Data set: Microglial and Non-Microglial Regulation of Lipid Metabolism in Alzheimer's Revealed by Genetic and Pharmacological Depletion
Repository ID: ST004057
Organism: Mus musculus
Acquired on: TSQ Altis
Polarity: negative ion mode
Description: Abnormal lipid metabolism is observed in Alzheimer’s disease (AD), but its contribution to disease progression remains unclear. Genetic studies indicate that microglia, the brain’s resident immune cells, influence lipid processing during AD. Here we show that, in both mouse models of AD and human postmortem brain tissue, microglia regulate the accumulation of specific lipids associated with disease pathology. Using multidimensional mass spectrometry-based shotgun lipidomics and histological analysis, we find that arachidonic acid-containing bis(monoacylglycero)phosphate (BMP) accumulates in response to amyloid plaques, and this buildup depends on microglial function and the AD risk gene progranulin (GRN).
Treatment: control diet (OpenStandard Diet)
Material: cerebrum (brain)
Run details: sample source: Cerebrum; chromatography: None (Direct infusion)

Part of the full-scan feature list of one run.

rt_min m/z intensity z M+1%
0.14 942.3 5.8e4 - -
0.14 915.8 5.2e4 - -
0.14 642.3 5.0e4 - -
0.15 728.0 1.2e5 - -
0.15 646.5 1.1e5 - -
0.15 625.7 1.1e5 - -
0.15 581.7 1.0e5 - -
0.15 726.2 1.0e5 - -
0.15 868.2 9.3e4 - -
0.15 652.7 8.1e4 - -
0.15 896.6 7.7e4 - -
0.15 960.4 7.1e4 - -
0.15 905.0 6.1e4 - -
0.15 992.8 6.0e4 - -
0.16 681.0 1.1e5 - -
0.16 756.5 1.1e5 - -
0.16 690.1 1.1e5 - -
0.16 814.1 9.7e4 - -
0.16 724.4 9.2e4 - -
0.16 831.7 9.2e4 - -
0.16 586.3 9.1e4 - -
0.16 627.5 9.0e4 - -
0.16 631.8 8.9e4 - -
0.16 657.2 8.3e4 - -
0.16 934.8 7.7e4 - -
0.16 928.2 7.6e4 - -
0.16 911.8 7.3e4 - -
0.16 965.2 6.6e4 - -
0.16 999.0 4.8e4 - -
0.17 674.7 1.2e5 - -
0.17 854.4 1.1e5 - -
0.17 669.8 1.1e5 - -
0.17 631.6 1.1e5 - -
0.17 661.5 1.1e5 - -
0.17 809.3 9.6e4 - -
0.17 736.6 9.6e4 - -
0.17 585.5 9.5e4 - -
0.17 871.3 9.1e4 - -
0.17 874.5 8.8e4 1 84
0.17 905.6 8.6e4 - -
0.17 925.7 7.9e4 - -
0.17 666.4 7.8e4 - -
0.17 877.8 6.4e4 - -
0.17 938.9 6.3e4 - -
0.18 573.6 1.4e5 - -
0.18 501.0 1.4e5 - -
0.18 742.7 1.4e5 1 65
0.18 572.8 1.4e5 - -
0.18 596.7 1.2e5 - -
0.18 585.8 1.1e5 - -
0.18 626.7 1.0e5 - -
0.18 611.6 9.9e4 - -
0.18 913.6 9.8e4 - -
0.18 615.5 9.5e4 - -
0.18 678.0 8.7e4 - -
0.18 902.9 7.9e4 - -
0.18 869.6 7.3e4 - -
0.18 530.3 7.3e4 - -
0.18 650.3 7.1e4 - -
0.18 641.2 6.2e4 - -
0.18 971.3 5.6e4 - -
0.18 550.7 1.3e5 - -
0.18 536.4 1.2e5 - -
0.18 729.4 1.1e5 - -
0.18 920.6 1.0e5 - -
0.18 906.7 1.0e5 - -
0.18 508.1 7.8e4 - -
0.18 649.0 7.7e4 - -
0.18 977.4 7.2e4 - -
0.18 919.5 6.9e4 - -
0.18 917.0 6.5e4 - -
0.18 945.1 5.9e4 - -
0.18 964.0 5.6e4 - -
0.18 936.3 4.9e4 - -
0.18 949.3 4.5e4 - -
0.19 542.5 1.9e5 - -
0.19 598.7 1.2e5 - -
0.19 595.4 1.0e5 - -
0.19 613.0 9.8e4 - -
0.19 975.0 9.5e4 - -
0.19 665.7 9.2e4 - -
0.19 804.0 8.6e4 - -
0.19 537.9 8.5e4 - -
0.19 898.7 8.0e4 1 88
0.19 621.6 7.9e4 - -
0.19 527.8 7.5e4 - -
0.19 870.1 7.1e4 - -
0.19 972.4 7.1e4 - -
0.19 689.2 7.0e4 - -
0.19 612.2 6.8e4 - -
0.19 618.4 6.5e4 - -
0.19 851.8 6.4e4 - -
0.19 990.6 4.5e4 - -
0.20 798.8 1.6e5 - -
0.20 682.7 1.2e5 - -
0.20 688.6 1.2e5 - -
0.20 741.2 1.1e5 - -
0.20 776.9 1.1e5 - -
0.20 861.5 1.1e5 - -
0.20 635.7 1.0e5 - -
0.20 839.4 9.4e4 - -
0.20 593.0 8.9e4 - -
0.20 830.8 8.8e4 - -
0.20 509.8 8.5e4 - -
0.20 871.7 8.1e4 - -
0.20 917.5 7.2e4 - -
0.20 901.2 5.8e4 - -
0.20 684.2 5.1e4 - -
0.20 955.7 4.4e4 - -
0.21 855.6 1.2e5 - -
0.21 604.7 1.0e5 - -
0.21 529.2 9.0e4 - -
0.21 869.1 7.1e4 - -
0.21 918.5 6.8e4 - -
0.21 920.1 6.0e4 - -
0.22 765.5 1.5e5 - -
0.22 660.7 1.2e5 - -
0.22 724.8 1.1e5 - -
0.22 712.8 9.9e4 - -
0.22 671.6 9.8e4 - -
0.22 634.8 9.7e4 - -
0.22 830.5 9.2e4 - -
0.22 731.5 9.0e4 - -
0.22 925.0 9.0e4 - -
0.22 638.2 8.7e4 - -
0.22 842.1 8.6e4 - -
0.22 970.1 7.7e4 - -
0.22 857.1 7.1e4 - -
0.22 509.1 7.1e4 - -
0.22 901.8 6.8e4 - -
0.22 899.1 6.5e4 - -
0.22 980.2 6.0e4 - -
0.22 946.5 5.8e4 - -
0.22 781.1 5.7e4 - -
0.22 906.1 4.3e4 - -
0.23 571.7 1.5e5 - -
0.23 864.6 1.3e5 - -
0.23 690.7 1.2e5 - -
0.23 784.9 1.1e5 - -
0.23 681.8 1.1e5 - -
0.23 527.4 9.9e4 - -
0.23 754.0 9.8e4 1 66
0.23 653.6 9.8e4 - -
0.23 535.8 9.7e4 - -
0.23 782.4 9.2e4 - -
0.23 615.7 9.1e4 - -
0.23 844.2 8.9e4 - -
0.23 500.3 8.9e4 - -
0.23 732.6 8.9e4 - -
0.23 673.4 8.5e4 - -
0.23 893.8 7.8e4 - -
0.23 511.7 7.6e4 - -
0.23 667.2 7.6e4 - -
0.23 567.9 7.3e4 - -
0.23 998.7 7.2e4 - -
0.23 817.2 7.0e4 - -
0.23 982.7 6.5e4 - -
0.23 923.4 6.4e4 - -
0.23 927.5 6.1e4 - -
0.23 993.1 5.9e4 - -
0.23 991.9 5.6e4 - -
0.23 757.1 5.1e4 - -
0.23 879.6 1.3e5 - -
0.23 589.0 1.3e5 - -
0.23 833.9 1.0e5 - -
0.23 574.3 1.0e5 - -
0.23 713.9 1.0e5 - -
0.23 717.6 1.0e5 - -
0.23 734.8 1.0e5 - -
0.23 828.5 1.0e5 - -
0.23 926.7 9.6e4 1 75
0.23 697.1 8.4e4 - -
0.23 593.6 8.3e4 - -
0.23 609.1 7.9e4 - -
0.23 636.7 7.8e4 - -
0.23 872.7 7.5e4 - -
0.23 642.7 7.5e4 - -
0.23 876.8 6.6e4 - -
0.23 937.8 6.4e4 - -
0.23 518.0 6.4e4 - -
0.23 900.2 6.2e4 - -
0.23 918.0 5.9e4 - -
0.23 852.1 5.2e4 - -
0.23 996.9 4.6e4 - -
0.23 964.7 4.2e4 - -
0.24 866.6 1.3e5 - -
0.24 716.1 1.0e5 - -
0.24 884.8 1.0e5 - -
0.24 865.0 1.0e5 - -
0.24 781.6 1.0e5 - -
0.24 623.7 9.7e4 - -
0.24 935.7 9.2e4 - -
0.24 826.2 8.7e4 - -
0.24 605.5 8.7e4 - -
0.24 887.8 8.1e4 - -
0.24 916.6 7.9e4 - -
0.24 622.6 7.7e4 - -
0.24 696.2 7.7e4 - -
0.24 924.2 7.5e4 - -
0.24 949.6 7.5e4 - -
